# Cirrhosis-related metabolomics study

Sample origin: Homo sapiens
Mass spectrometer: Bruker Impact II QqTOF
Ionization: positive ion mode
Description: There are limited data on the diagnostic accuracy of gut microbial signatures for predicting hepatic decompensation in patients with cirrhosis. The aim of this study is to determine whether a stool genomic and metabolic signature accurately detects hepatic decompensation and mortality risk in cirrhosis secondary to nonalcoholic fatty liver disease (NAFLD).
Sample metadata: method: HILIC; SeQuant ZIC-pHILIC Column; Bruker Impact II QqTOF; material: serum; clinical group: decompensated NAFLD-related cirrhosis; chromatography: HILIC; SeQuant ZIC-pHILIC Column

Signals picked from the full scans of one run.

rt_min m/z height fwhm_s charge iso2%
21.77 82.026 7.1e2 13 - -
21.79 246.205 5.6e2 10 - -
21.81 329.211 6.5e2 17 - -
21.81 140.068 6.3e2 4 - -
21.82 125.071 6.9e2 6 - -
21.84 116.986 6.6e2 8 - -
21.85 73.065 4.6e2 2 - -
21.86 158.996 7.8e2 9 - -
21.89 173.985 4.5e2 4 - -
21.91 172.990 4.0e2 3 - -
21.92 277.012 5.1e2 4 - -
21.93 175.027 6.7e2 9 - -
21.96 217.038 5.6e2 7 - -
21.97 82.026 7.6e2 11 - -
22.01 116.986 5.2e2 3 - -
22.01 143.054 5.8e2 3 - -
22.03 163.018 6.7e2 16 - -
22.03 140.068 4.4e2 5 - -
22.04 73.065 5.1e2 3 - -
22.04 128.070 4.7e2 3 - -
22.06 329.211 4.4e2 2 - -
22.07 132.101 4.8e2 3 - -
22.11 116.986 5.4e2 4 - -
22.14 175.027 6.8e2 9 - -
22.15 158.995 6.9e2 6 - -
22.17 82.026 5.9e2 8 - -
22.20 125.071 6.1e2 17 - -
22.23 329.210 8.4e2 8 - -
22.23 163.017 7.9e2 9 - -
22.24 116.986 6.3e2 5 - -
22.25 219.053 3.9e2 5 - -
22.27 177.007 6.2e2 11 - -
22.29 128.070 5.5e2 3 - -
22.29 73.065 5.5e2 5 - -
22.30 175.027 6.3e2 18 - -
22.31 158.995 4.5e2 5 - -
22.31 82.026 6.2e2 9 - -
22.33 173.984 6.9e2 8 - -
22.35 315.232 1.0e3 27 - -
22.36 235.048 5.8e2 2 - -
22.38 158.996 6.9e2 3 - -
22.39 140.068 4.6e2 5 - -
22.40 329.210 5.0e2 6 - -
22.42 163.018 7.6e2 22 - -
22.43 246.205 5.4e2 4 - -
22.45 143.054 3.8e2 3 - -
22.46 177.007 5.2e2 14 - -
22.47 173.985 5.7e2 12 - -
22.49 217.037 6.9e2 12 - -
22.49 172.988 4.1e2 2 - -
22.51 125.071 6.5e2 4 - -
22.51 140.068 5.8e2 3 - -
22.53 246.205 4.6e2 5 - -
22.55 128.070 7.7e2 5 - -
22.58 73.065 5.3e2 5 - -
22.58 311.201 1.1e3 11 - -
22.59 329.211 5.5e2 10 - -
22.60 98.975 1.6e3 32 - -
22.65 217.038 7.6e2 18 - -
22.66 158.996 7.8e2 17 - -
22.67 82.026 8.7e2 15 - -
22.69 132.102 5.3e2 5 - -
22.70 305.966 1.0e3 8 - -
22.71 177.006 4.6e2 5 - -
22.72 128.070 6.7e2 4 - -
22.81 82.026 5.2e2 7 - -
22.82 140.068 5.5e2 5 - -
22.85 177.007 5.5e2 5 - -
22.85 132.101 5.0e2 4 - -
22.87 173.984 5.8e2 7 - -
22.87 158.996 9.0e2 38 - -
22.87 217.038 5.8e2 6 - -
22.89 143.054 4.8e2 4 - -
22.90 175.027 6.8e2 25 - -
22.92 128.070 5.1e2 7 - -
22.94 329.211 6.7e2 6 - -
22.95 143.053 6.4e2 2 - -
22.95 173.985 4.0e2 3 - -
22.97 128.070 5.9e2 2 - -
23.05 163.017 6.9e2 29 - -
23.05 177.006 6.4e2 11 - -
23.05 128.070 5.1e2 4 - -
23.09 217.037 6.6e2 8 - -
23.09 329.210 6.0e2 10 - -
23.10 73.065 5.5e2 7 - -
23.11 173.984 5.1e2 7 - -
23.11 116.986 5.0e2 4 - -
23.11 126.055 4.7e2 3 - -
23.11 82.026 8.3e2 12 - -
23.11 72.081 5.8e2 3 - -
23.13 219.053 4.0e2 4 - -
23.17 132.102 5.1e2 7 - -
23.18 177.007 4.3e2 2 - -
23.19 329.209 6.1e2 2 - -
23.22 125.071 6.6e2 11 - -
23.25 173.984 5.2e2 6 - -
23.27 177.006 4.9e2 4 - -
23.29 143.053 6.1e2 7 - -
23.29 72.081 5.5e2 4 - -
23.31 329.212 6.3e2 11 - -
23.33 175.027 8.0e2 57 - -
23.34 116.069 5.4e2 1 - -
23.36 132.101 4.7e2 3 - -
23.37 125.070 6.1e2 10 - -
23.38 73.065 4.6e2 5 - -
23.40 219.053 4.9e2 2 - -
23.41 102.055 4.3e2 3 - -
23.42 116.985 5.7e2 4 - -
23.44 128.070 6.6e2 4 - -
23.45 143.054 7.7e2 5 - -
23.48 177.006 5.2e2 4 - -
23.50 329.211 6.1e2 15 - -
23.53 173.984 6.0e2 16 - -
23.58 143.054 6.2e2 21 - -
23.62 73.065 5.9e2 5 - -
23.63 125.070 5.4e2 6 - -
23.66 116.986 5.9e2 5 - -
23.69 128.070 6.2e2 6 - -
23.72 125.071 6.2e2 9 - -
23.75 173.985 5.6e2 8 - -
23.76 172.989 4.9e2 2 - -
23.77 177.006 4.5e2 3 - -
23.78 82.026 8.9e2 7 - -
23.78 329.209 5.1e2 2 - -
23.80 158.996 8.6e2 26 - -
23.84 158.996 7.8e2 1 - -
23.90 315.232 1.1e3 52 - -
23.90 173.985 5.4e2 4 - -
23.91 82.026 6.3e2 8 - -
23.91 172.988 3.9e2 3 - -
23.93 158.996 6.2e2 8 - -
23.94 143.054 5.4e2 2 - -
23.96 305.965 8.2e2 18 - -
23.96 125.071 6.3e2 12 - -
23.97 177.008 5.0e2 4 - -
23.97 116.986 4.3e2 2 - -
23.99 163.018 8.2e2 75 - -
23.99 329.211 5.9e2 12 - -
24.02 72.081 4.2e2 3 - -
24.04 217.038 8.7e2 32 - -
24.04 173.985 5.7e2 5 - -
24.10 173.984 5.0e2 2 - -
24.11 140.068 5.2e2 3 - -
24.11 82.026 8.4e2 17 - -
24.14 125.071 6.8e2 6 - -
24.14 177.006 5.7e2 2 - -
24.14 126.055 5.4e2 4 - -
24.18 128.070 5.8e2 20 - -
24.18 172.988 4.1e2 3 - -
24.20 158.996 5.7e2 11 - -
24.20 329.211 6.6e2 32 - -
24.21 73.065 4.7e2 6 - -
24.21 175.027 7.3e2 33 - -
24.21 173.984 6.1e2 3 - -
24.22 126.054 5.2e2 1 - -
24.22 305.967 6.4e2 6 - -
24.24 143.054 8.4e2 18 - -
24.24 159.051 5.2e2 5 - -
24.25 125.070 6.8e2 1 - -
24.26 132.102 1.0e3 2 - -
24.27 305.968 6.9e2 3 - -
24.28 125.071 5.3e2 1 - -
24.30 126.055 4.5e2 4 - -
24.38 82.026 9.3e2 12 - -
24.39 217.038 7.6e2 25 - -
24.42 172.988 4.9e2 3 - -
24.43 132.102 5.0e2 2 - -
24.44 143.054 7.7e2 7 - -
24.44 125.071 6.4e2 4 - -
24.44 158.996 5.7e2 15 - -
24.44 126.054 4.5e2 1 - -
24.45 173.985 5.8e2 9 - -
24.46 177.006 6.3e2 2 - -
24.51 128.071 6.3e2 2 - -
24.53 125.071 3.9e2 2 - -
24.54 81.031 8.3e2 11 - -
24.55 177.007 5.9e2 3 - -
24.57 128.071 5.1e2 2 - -
24.58 177.007 4.5e2 3 - -
24.59 126.055 4.8e2 2 - -
24.62 163.018 8.1e2 13 - -
24.63 305.966 8.2e2 27 - -
24.64 159.050 5.8e2 9 - -
24.65 73.065 4.0e2 3 - -
24.65 125.070 7.3e2 5 - -
24.68 158.996 7.0e2 13 - -
24.68 175.026 6.1e2 6 - -
24.70 203.076 5.6e2 9 - -
24.75 329.210 5.4e2 5 - -
24.77 125.071 7.1e2 10 - -
24.80 329.212 6.1e2 12 - -
24.80 305.969 5.2e2 3 - -
24.81 172.989 4.7e2 3 - -
24.82 163.018 5.6e2 2 - -
24.83 175.027 5.5e2 2 - -
24.86 86.096 5.0e2 2 - -
24.86 123.055 4.2e2 4 - -
24.86 157.974 3.4e2 3 - -
24.87 305.967 7.4e2 7 - -
24.91 217.038 6.9e2 15 - -
